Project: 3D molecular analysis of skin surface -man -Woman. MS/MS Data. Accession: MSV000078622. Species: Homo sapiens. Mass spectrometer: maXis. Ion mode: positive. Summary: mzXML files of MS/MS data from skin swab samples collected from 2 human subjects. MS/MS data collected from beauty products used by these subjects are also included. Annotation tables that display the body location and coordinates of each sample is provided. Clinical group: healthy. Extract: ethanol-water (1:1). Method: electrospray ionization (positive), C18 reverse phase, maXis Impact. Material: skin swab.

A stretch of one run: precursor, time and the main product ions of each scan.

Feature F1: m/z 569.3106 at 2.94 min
569.3098=999
439.1410=155
283.1400=144
100.1051=135
381.1905=135
450.8916=133
296.9997=130
567.7655=130
130.0666=127
181.0493=127
279.1403=127
567.3315=127
220.8278=124
375.0491=121
463.8940=119
250.1104=116
267.1164=113
325.2037=113
363.0487=113
183.0122=110
247.0183=110
336.0813=110
567.1018=110
272.0932=107
291.0009=107
284.1601=104
305.0898=104
551.2150=104

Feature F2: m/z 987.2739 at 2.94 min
505.1317=999
506.1342=188
162.0269=104
944.5633=85
564.1909=84
309.1039=81
520.1365=81
554.1625=74
475.1315=73
491.1587=71
513.1658=71
569.1985=71
102.8616=70
411.2036=70
251.9692=68
344.1150=67
343.2959=65
365.0954=65
789.9971=64
442.1907=62
507.1230=60
519.1656=60
705.0249=60
728.2309=57
896.1705=57
850.0248=56
894.9377=56
526.4873=54

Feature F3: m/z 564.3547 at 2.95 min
547.3309=999
564.3616=448
307.1556=291
409.1037=197
133.0921=189
263.0955=185
309.1914=181
549.3522=181
104.8837=177
321.1396=177
552.2948=177
290.9737=173
335.0131=173
437.1814=173
115.1508=169
177.1187=169
413.0782=169
464.9962=169
503.2955=169
305.1385=161
494.4589=157
547.4042=157
452.4226=153
505.1322=153
529.3132=153
276.9468=142
353.2155=142
458.1553=134

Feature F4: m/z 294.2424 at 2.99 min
294.2428=999
139.8772=837
160.1359=649
145.9218=612
161.1382=574
171.0768=562
241.1699=562
251.0885=562
128.0432=549
148.8451=524
151.0358=487
165.0707=487
177.1107=487
245.1451=475
155.1032=450
142.1221=437
245.9404=425
235.0406=412
241.1081=400
278.1768=400
272.1916=375
247.1027=350
272.8849=350
147.9070=337
249.0869=312
280.2986=300
106.0302=200
133.0659=200

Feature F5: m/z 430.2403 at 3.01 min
430.2428=999
216.1233=495
248.9520=154
303.0181=151
115.0440=132
271.0568=124
133.0499=121
327.0762=118
159.0661=116
341.0650=116
347.2193=116
99.0466=113
364.2213=113
108.0272=110
109.1013=110
295.1847=107
217.1378=105
369.4318=105
415.1761=105
181.9718=96
428.2618=91
326.3028=88
211.0723=83
275.0425=83
411.2964=83
216.2296=74
396.3639=72
411.0865=69

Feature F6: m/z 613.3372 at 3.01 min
613.3414=999
394.0534=262
443.2249=257
350.1774=247
429.0529=223
288.0717=218
215.0723=213
353.1967=213
470.5271=209
520.9855=209
554.4904=204
140.0020=199
367.1784=194
527.3187=194
593.3578=194
325.8644=184
249.8508=179
327.1194=175
437.8949=175
284.1970=170
565.7141=170
332.0800=165
136.0136=160
286.1631=155
292.2073=155
303.0493=155
197.0868=150
531.1324=150

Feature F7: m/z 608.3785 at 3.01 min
608.3840=999
592.3516=514
553.3476=341
133.0866=318
221.1422=318
565.1887=300
153.0579=294
589.7786=294
602.9294=294
524.6532=283
544.2472=266
364.1833=260
283.1601=254
371.2318=254
603.0272=254
225.0890=248
319.1278=248
168.0294=237
591.3574=237
307.1407=231
372.9592=225
450.2241=225
605.2724=219
177.1081=214
357.0031=214
459.2848=214
601.7035=214
603.1786=208

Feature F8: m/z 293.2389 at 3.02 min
160.1330=999
161.1365=512
193.9452=295
220.9845=285
218.0360=266
133.0683=256
204.0082=236
273.2107=217
210.0384=212
111.0850=207
178.0840=207
274.2147=207
151.1166=192
159.0164=192
293.2398=192
97.9938=187
201.0091=187
275.1382=187
217.1055=182
237.0892=177
118.0885=172
233.1011=172
153.1638=167
201.0853=157
95.9304=148
277.2218=143
291.1333=138

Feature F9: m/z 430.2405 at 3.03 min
430.2388=999
216.1239=133
102.0920=132
159.0649=113
233.0434=84
402.0739=80
244.0869=74
413.1106=72
176.0925=71
182.0523=71
360.0366=71
375.2110=71
413.2198=70
406.0823=68
129.1038=67
377.2337=64
415.1436=64
184.0988=62
309.0164=62
99.0496=61
194.1309=59
243.1364=59
427.1834=59
267.1523=58
298.1978=58
344.1113=58
115.0397=55
213.1097=55

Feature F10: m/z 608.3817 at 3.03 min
591.3538=999
608.3855=797
592.3655=628
410.0623=486
248.0359=398
134.0941=364
592.3284=338
217.0439=317
293.1129=317
565.1935=317
497.0244=310
250.0949=297
319.9246=290
584.9410=290
182.2350=270
327.1913=263
590.7843=263
159.0615=257
605.6740=257
174.0360=250
532.1190=250
485.2927=243
377.0598=236
390.3683=236
187.0620=230
327.0726=230
371.0860=216
383.2526=209

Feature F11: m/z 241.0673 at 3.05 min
241.0687=999
181.0464=471
159.0615=148
191.0982=142
177.9990=137
157.0799=135
176.9836=132
223.1108=132
239.1314=132
202.0205=124
140.0443=119
123.1215=114
226.1471=114
192.1534=109
205.0824=109
170.9779=106
187.0701=104
192.0347=104
133.0636=101
199.9721=98
205.1268=98
160.0696=96
182.9556=96
197.0840=93
183.0956=91
210.0528=91
239.0944=88
112.9722=85

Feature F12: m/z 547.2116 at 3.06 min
547.2181=999
305.1871=120
185.1181=116
470.9890=104
401.1286=100
269.1336=96
290.0307=94
427.1217=90
282.2511=86
545.1528=86
239.1160=84
365.0839=84
451.0056=84
526.9926=84
365.1752=78
544.7139=76
280.9520=74
319.9494=74
525.9935=74
403.9595=72
522.4628=72
303.8153=70
382.6567=70
229.9186=68
316.0634=68
305.1384=66
440.9485=66
378.2431=64

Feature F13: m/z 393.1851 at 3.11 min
296.9037=999
352.1764=981
311.1629=924
211.0434=905
167.0366=886
303.1117=867
331.9676=867
351.1203=867
295.0651=829
377.3265=811
391.1551=811
149.0224=754
348.1025=735
307.1162=716
121.0304=697
287.1301=697
391.2063=697
198.9631=679
284.0964=679
328.0054=566
377.2028=528
221.0881=509
357.9288=434
380.1654=434
167.0660=245

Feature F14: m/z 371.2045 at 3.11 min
209.1501=999
149.1366=839
134.1033=801
137.0975=801
133.1019=641
191.1423=603
161.0657=519
327.1122=509
138.1035=500
327.2526=500
177.0498=490
107.0905=481
110.1076=471
122.0770=471
348.1600=471
135.0792=462
310.0774=452
140.0703=443
192.1348=443
305.1628=434
211.1590=415
123.0773=405
201.0712=396
369.1870=396
135.1123=386
369.1449=386
369.2494=386
369.2128=368

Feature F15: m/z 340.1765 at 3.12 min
340.1796=999
338.1897=422
192.0238=335
205.1126=310
221.0381=304
281.1355=304
338.1064=304
181.0495=298
314.0993=292
155.0686=285
160.0847=279
199.1091=273
329.1959=273
245.1109=267
273.1250=261
289.1333=261
133.0820=254
191.0323=254
279.1038=254
134.9389=248
219.0776=248
338.3398=236
280.1587=230
135.0036=223
292.1597=223
271.2731=217
278.9409=217
338.2190=205

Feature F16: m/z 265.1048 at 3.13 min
206.0910=999
190.0636=921
205.0861=903
132.0532=756
145.0642=730
156.0587=721
173.0572=591
234.1171=530
109.9344=513
127.0632=513
227.1509=452
103.0514=426
131.0489=400
147.0442=400
158.0392=391
217.0891=382
230.1904=382
245.1331=382
226.1199=374
247.1092=365
191.0625=356
208.0703=356
117.0721=348
143.0441=348
165.2012=348
174.0702=348
110.9298=339
115.0590=339

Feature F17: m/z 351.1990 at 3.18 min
349.1712=999
208.0846=697
281.6931=550
332.0619=532
168.0449=513
218.1771=504
319.0938=504
287.0930=477
133.0889=449
205.1268=449
333.2088=431
311.0839=422
307.1511=412
124.9945=385
155.0983=385
308.2531=385
216.0921=376
345.0644=367
232.0662=358
335.1697=358
227.0579=348
305.1071=348
349.2080=348
261.0303=330
264.1099=321
316.8210=275
131.1195=247
289.1603=238

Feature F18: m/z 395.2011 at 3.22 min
395.1984=999
259.1078=187
338.1053=183
204.2470=180
121.0698=176
273.8917=168
379.2500=168
375.0682=164
359.2250=160
393.2438=140
331.1231=133
350.2183=133
377.1756=133
312.0393=125
354.1772=125
359.0854=121
297.1402=117
203.0712=109
276.7977=109
336.1358=86
393.1964=86
179.8197=82
167.0685=70
100.9670=66

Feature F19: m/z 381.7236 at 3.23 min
373.2169=999
221.1353=697
210.1105=446
381.7285=431
232.1328=417
261.1491=402
303.0595=359
255.0617=352
320.1523=352
371.2431=352
379.1638=345
241.1389=338
133.0839=331
155.1280=331
225.0262=331
278.0971=323
95.0494=316
323.1396=309
192.0071=295
296.0434=288
373.7281=266
379.2113=266
102.0719=251
214.1306=251
318.0619=251
374.9487=251
222.8700=244
365.1903=230

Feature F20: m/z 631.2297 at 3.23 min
631.2296=999
365.1979=483
229.1829=475
297.1182=467
603.7211=427
628.2783=411
131.0534=403
457.1673=403
619.1927=403
285.1136=387
137.0670=370
571.0753=354
379.1803=346
547.2084=346
89.0455=338
323.1325=338
193.0924=330
550.3506=330
382.1040=322
240.0924=306
335.1624=306
434.0883=306
475.1226=306
382.6566=298
509.5024=298
181.0547=290
266.1351=290
553.2256=290

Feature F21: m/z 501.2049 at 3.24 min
501.2075=999
341.0834=147
199.1035=120
415.0949=117
499.1548=111
247.1184=105
430.2698=98
498.1634=98
283.1880=92
137.0577=87
215.0314=87
441.2953=87
385.0937=85
334.1831=83
348.0468=83
368.0331=83
360.1876=81
132.0555=79
135.0036=79
390.8402=79
445.0703=79
245.1608=77
428.6984=77
443.1578=77
443.3003=77
458.1339=77
214.2704=75
308.2368=75

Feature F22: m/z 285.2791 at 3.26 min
285.2762=999
283.1043=670
217.0410=368
114.9629=348
225.1427=329
140.1574=322
248.1362=309
183.0983=302
109.0997=296
221.0555=296
249.2189=276
119.0876=270
243.2202=263
104.0802=243
267.1198=243
266.2553=237
263.0211=230
283.1449=230
105.0733=204
127.1148=204
265.1297=191
266.0118=184
246.1152=158
167.1560=112
225.2173=79
269.0161=59
258.0997=53
248.1895=46

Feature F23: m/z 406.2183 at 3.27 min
406.2140=999
395.7170=321
395.2223=273
242.0979=235
371.2202=214
404.2395=183
133.0912=162
318.1081=156
181.0548=152
200.1494=152
403.1839=149
123.0464=145
276.1624=145
361.2269=145
364.2136=142
387.2250=142
399.0029=142
317.9342=138
361.0870=138
197.0281=135
384.1296=135
277.0925=131
390.4193=128
257.1127=124
208.9582=121
316.0740=118
323.2256=118
349.1986=118

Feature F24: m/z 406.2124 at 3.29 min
406.2165=999
395.2245=510
130.0189=362
364.1935=290
367.9490=280
254.1409=265
404.2516=260
269.1108=250
189.1335=245
404.6918=229
263.1276=224
347.2823=219
388.1106=219
93.0730=209
192.0844=209
391.2377=209
395.7260=204
404.1075=199
323.2184=194
403.7095=178
341.2451=173
169.1249=168
336.1213=163
403.7396=163
200.9611=158
403.2479=158
163.8686=153
233.0646=148

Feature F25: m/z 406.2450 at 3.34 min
406.2439=999
177.1172=932
265.1654=774
168.1094=741
185.0776=707
243.1475=685
361.9385=662
221.1325=651
193.0815=640
347.1452=617
293.1470=573
246.0372=550
133.0889=527
251.0098=460
268.9640=449
296.7974=449
167.0763=438
199.1260=438
315.1195=438
388.1303=426
404.2037=404
115.0696=393
382.0109=370
181.0522=359
292.1257=359
367.2128=359
328.1317=337
403.1321=337

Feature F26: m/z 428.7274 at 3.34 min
428.7338=999
417.7470=931
325.1176=342
364.3695=342
324.0742=335
201.0854=328
326.0872=328
312.0992=322
400.9215=322
183.1065=308
427.0931=287
142.0225=280
295.1813=280
417.2468=280
411.1230=274
237.0924=267
382.1392=267
312.9682=246
211.0754=240
232.0688=240
321.1218=240
413.2574=226
222.1428=219
390.2347=219
317.1010=212
419.5060=205
426.0860=198
359.2365=192

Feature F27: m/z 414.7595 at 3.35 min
243.1117=999
391.0804=532
224.9278=522
399.1940=513
406.7532=504
406.2352=495
167.1097=486
208.1450=486
413.1107=467
221.1427=458
334.1832=458
179.1133=449
302.1216=449
185.0181=440
414.7591=440
167.0866=422
359.2252=403
413.2118=394
276.1625=376
243.1565=367
222.1517=358
240.1512=339
264.0033=339
261.1397=330
323.0898=330
324.2212=330
141.0896=321
376.0866=321

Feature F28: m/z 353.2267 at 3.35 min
353.2274=999
351.2086=409
323.0075=266
335.2245=266
351.2532=257
153.0505=247
179.0814=243
310.1020=224
295.1096=219
145.0984=214
333.2053=209
329.1635=205
185.0803=200
344.3625=200
288.0853=195
306.0744=190
218.1684=171
314.2052=162
273.0296=152
190.7711=124
300.7119=100

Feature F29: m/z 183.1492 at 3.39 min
156.1396=999
183.1508=324
157.1424=170
155.8725=120
141.9599=96
142.9798=89
143.9595=88
128.9342=83
125.8726=76
97.9721=69
181.1779=64
142.9632=59
130.8940=54
140.9643=51
168.7937=27

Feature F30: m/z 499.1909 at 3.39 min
499.1958=999
151.0386=275
185.0822=259
154.0612=233
295.0777=189
313.0933=182
123.0463=149
108.0210=128
449.1604=128
313.0595=121
125.0567=114
186.0860=114
421.1377=109
169.0481=107
409.2162=107
175.0403=102
383.3420=102
442.3118=102
496.4121=102
152.0476=100
153.0543=100
457.4822=100
139.0139=95
447.2350=95
124.0506=93
246.0464=93
497.2194=93
295.1025=91

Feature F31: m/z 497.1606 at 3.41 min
151.0407=999
295.0809=347
297.1539=336
313.0948=290
169.0511=263
223.0734=198
185.0836=191
170.0474=179
152.0549=175
139.0419=168
290.0509=168
401.0766=168
110.0386=164
137.0670=164
395.1680=160
495.1794=160
408.9063=156
314.1030=153
153.0605=149
207.1440=149
293.1059=149
152.0378=145
227.0907=145
341.1053=141
345.6523=137
426.1268=137
125.0634=133
199.0529=133

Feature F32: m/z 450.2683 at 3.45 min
243.1487=999
450.2716=884
277.1057=656
177.1220=645
133.0917=635
199.1371=603
265.1583=603
281.1220=593
344.1000=593
412.1349=593
396.9185=583
344.1480=572
442.0774=562
225.0799=552
263.1404=531
419.1307=531
233.0827=520
287.0962=520
223.0512=468
332.0798=468
411.1575=468
284.1700=458
376.1211=458
414.2802=458
448.2456=458
380.1380=448
292.0915=437
433.2180=437

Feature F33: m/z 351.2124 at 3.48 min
351.2132=999
141.0730=211
349.1276=161
348.2918=158
275.0721=151
117.0355=148
173.0607=144
318.0868=144
349.1186=144
349.1576=144
253.1583=137
221.2331=134
237.0892=134
267.0547=134
303.0839=134
193.1118=131
259.1078=131
298.1016=127
341.2304=127
349.1423=127
289.1772=117
207.0667=111
349.2032=107
235.0894=101
225.1098=97
112.9892=77
348.4144=44
279.7424=37

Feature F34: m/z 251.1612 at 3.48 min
251.1611=999
192.0430=410
107.0902=367
136.9296=345
181.0655=345
163.9909=323
167.0711=295
179.0573=295
195.0970=288
203.1365=266
249.1058=244
190.1366=230
112.9955=216
248.9299=201
232.0722=172
248.9927=137

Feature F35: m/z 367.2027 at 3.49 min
251.1254=999
365.1970=871
237.0555=674
314.9181=627
234.1170=569
305.2462=569
140.0702=523
276.0864=511
319.0423=511
321.1109=511
333.2306=511
186.0670=465
81.9407=453
344.8093=453
291.1604=441
365.1595=441
322.2067=430
306.2693=418
309.1624=418
325.9505=418
209.1568=406
307.1824=395
347.1414=395
267.1425=360
308.9814=360
363.4506=360
268.1681=348
221.0466=325

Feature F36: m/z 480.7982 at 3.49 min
480.7988=999
82.9218=632
435.2751=632
479.2551=622
232.1268=601
102.0658=591
320.1808=581
472.2683=520
465.2451=500
306.9279=479
151.0358=469
221.1532=449
243.1240=449
372.0681=438
133.0841=428
207.1011=428
404.1195=428
420.2929=428
351.1127=408
294.1359=398
404.0875=398
301.2124=377
369.2022=377
410.1589=377
436.7919=367
451.1873=367
265.1555=357
298.9612=347

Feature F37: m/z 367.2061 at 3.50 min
367.2057=999
365.1391=245
159.0088=234
365.1855=227
211.1156=206
264.1390=185
307.1545=182
251.1300=178
295.0342=175
158.0416=171
252.1366=168
365.2398=154
230.8580=147
309.1730=143
327.1265=143
343.1779=143
148.0861=140
331.2246=140
173.1314=136
318.2181=136
325.0206=136
121.0632=133
309.1248=133
345.2196=129
350.2258=129
251.0696=126
302.3290=122
286.1765=119

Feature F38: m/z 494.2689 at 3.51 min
494.2757=999
400.0013=495
254.1345=479
450.1733=454
491.1850=454
492.2981=454
492.1426=371
343.0673=355
420.1011=355
205.1268=347
219.1187=347
349.1837=339
492.0764=330
492.2682=330
434.0469=322
458.2957=322
475.2524=322
483.2847=322
483.7812=322
255.0713=314
166.0309=305
198.8929=289
468.1643=289
491.7851=281
483.1773=256
327.1157=248
468.2805=248
434.1133=239

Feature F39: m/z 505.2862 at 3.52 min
505.2919=999
177.1124=423
503.3086=364
502.8069=330
163.0761=300
164.1541=295
320.1830=295
502.1578=266
416.0972=261
254.1373=241
317.7250=241
391.2969=231
500.7807=231
298.1704=226
334.1177=226
273.9775=221
343.1891=212
463.2214=212
502.2024=212
503.2733=212
199.1204=207
306.1545=207
337.0671=202
133.0867=192
188.0978=192
471.2138=192
483.2651=187
369.9063=182

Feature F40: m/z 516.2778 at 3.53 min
516.2799=999
514.2978=287
513.8022=249
513.1659=155
499.1521=142
301.1055=139
205.0443=134
326.7956=123
341.1056=121
383.2060=121
509.8217=118
253.0413=115
211.1677=110
514.2510=107
178.1133=104
161.0607=102
257.1352=102
435.2006=102
461.2062=99
305.1490=96
247.0966=94
310.8805=94
363.1512=94
472.9651=94
513.2606=94
453.1723=91
506.2825=91
510.1318=91

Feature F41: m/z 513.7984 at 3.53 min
513.7987=999
505.2889=759
511.3266=572
369.2215=552
478.1295=541
462.1255=520
209.1425=510
188.1087=489
279.9756=489
506.7841=489
324.1173=458
353.2267=448
361.1818=448
427.1466=437
351.2211=416
457.1421=416
296.1669=406
316.0883=406
423.2481=406
506.2904=406
238.1323=385
265.3340=385
475.1750=385
489.7661=385
309.2195=375
426.0121=364
440.2553=364
505.8033=364

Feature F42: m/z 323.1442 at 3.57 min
323.1441=999
321.1608=210
135.0013=126
321.2386=119
123.1259=111
275.8847=108
118.0452=93
177.1292=89
271.1682=84
263.1179=79
181.0842=76
299.0816=76
293.1435=69
321.1873=69
267.2792=68
211.0606=66
251.1043=66
107.0861=63
188.1332=63
221.1828=63
222.0419=63
155.0661=61
285.2728=61
207.2157=60
261.1010=60
315.8794=60
320.8685=60
153.0874=58

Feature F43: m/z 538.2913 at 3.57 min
538.2936=999
535.8138=716
536.3250=542
343.1299=267
536.2770=247
231.0214=235
536.2079=235
535.8992=218
507.1738=214
510.0107=210
324.2067=206
470.5399=206
181.0468=194
489.4796=194
527.3232=186
408.1623=182
359.0704=178
439.2285=178
266.1027=174
343.1042=174
385.0546=174
355.1930=162
520.2317=158
332.9763=154
233.0677=146
418.1944=146
449.1395=146
512.2014=146

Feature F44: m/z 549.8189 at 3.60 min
547.3416=999
549.8137=964
339.1271=682
219.1158=670
339.7064=658
298.1668=646
393.0860=646
538.8193=646
526.5045=635
505.1902=599
199.0754=587
210.1134=564
209.1193=552
133.0843=517
267.1750=517
281.0954=517
344.2368=517
361.2043=517
505.8020=505
340.1247=494
528.4846=494
546.8361=494
393.2044=458
495.2423=458
319.0316=446
518.1276=435
309.0233=423
435.2336=423

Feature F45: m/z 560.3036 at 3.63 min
557.8284=999
472.9343=727
534.3013=629
219.1009=592
486.3977=592
520.0362=592
533.1611=592
243.1517=567
532.0175=555
133.0859=530
538.3295=530
155.1081=518
353.2151=518
521.7031=518
527.3183=518
539.3643=518
359.0966=506
387.1230=506
489.3648=506
423.1412=493
370.1318=481
494.9453=481
327.2019=469
331.1158=469
478.7993=469
380.4251=456
515.1418=432
265.1554=419

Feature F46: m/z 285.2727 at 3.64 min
283.1826=999
93.0794=903
131.1080=793
227.2047=684
265.1434=657
150.1395=615
151.0773=602
196.0849=602
201.0033=602
283.2582=602
153.1292=588
209.1854=588
243.0835=575
267.1228=575
199.1005=533
223.0987=506
225.1186=506
229.0834=506
239.1589=506
100.9930=479
191.1366=451
181.1564=438
225.0440=438
247.1339=424
265.2534=424
283.0941=424
123.0816=410
192.0788=410

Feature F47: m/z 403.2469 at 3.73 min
401.1539=999
307.0952=373
177.1106=294
385.1717=294
209.0790=289
294.0915=289
385.1053=268
232.1267=263
234.0987=263
330.1063=263
369.2136=258
219.0907=252
191.1725=242
248.9801=237
316.2261=237
323.1182=237
151.0407=231
310.1368=231
383.1472=221
217.0937=210
261.1009=210
298.0774=210
205.0825=205
208.0989=205
254.7535=205
267.0839=205
337.1034=205
347.1635=205

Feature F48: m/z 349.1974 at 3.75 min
349.1967=999
177.0869=320
210.1221=275
175.0746=264
125.0456=258
165.0656=253
347.1842=253
273.7370=236
347.1562=236
311.2103=230
212.9470=219
141.0660=208
271.1158=180
347.2638=174
148.0547=135
319.1881=118
204.1532=79
333.0453=73
277.0992=62
333.2015=45

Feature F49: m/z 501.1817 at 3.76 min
441.1479=999
442.1520=416
117.0721=217
191.1284=210
308.9952=210
499.3873=195
402.0696=187
467.2603=183
98.0351=179
112.0940=179
145.1007=179
281.7864=179
347.6568=175
125.0700=172
408.0777=168
239.0235=164
252.9335=164
443.1576=160
325.1712=156
499.2878=156
243.0804=153
414.1586=153
501.1793=153
313.1370=149
455.4795=145
444.2559=141
412.0714=137
444.5454=137

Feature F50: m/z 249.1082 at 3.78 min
249.1091=999
107.0517=162
201.9893=130
215.1277=123
162.0977=117
207.0438=114
137.9234=110
247.1058=110
190.1365=108
134.9966=104
158.8758=99
147.1262=97
149.0637=97
148.9058=93
219.1747=88
227.0998=88
202.2524=67
232.0782=63
133.0889=58
239.7349=52

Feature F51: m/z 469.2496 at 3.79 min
469.2561=999
461.9272=790
467.2526=701
462.2707=516
254.1599=475
287.1671=443
449.2912=419
467.4539=395
177.1133=387
460.2746=370
133.0912=362
235.7856=362
205.1581=354
381.9873=354
419.2531=354
409.2122=346
411.1374=346
355.1066=338
467.3077=338
275.2107=330
391.9622=330
409.1227=330
107.0469=322
241.0679=322
265.0680=322
282.1607=322
439.0865=322
219.8764=314
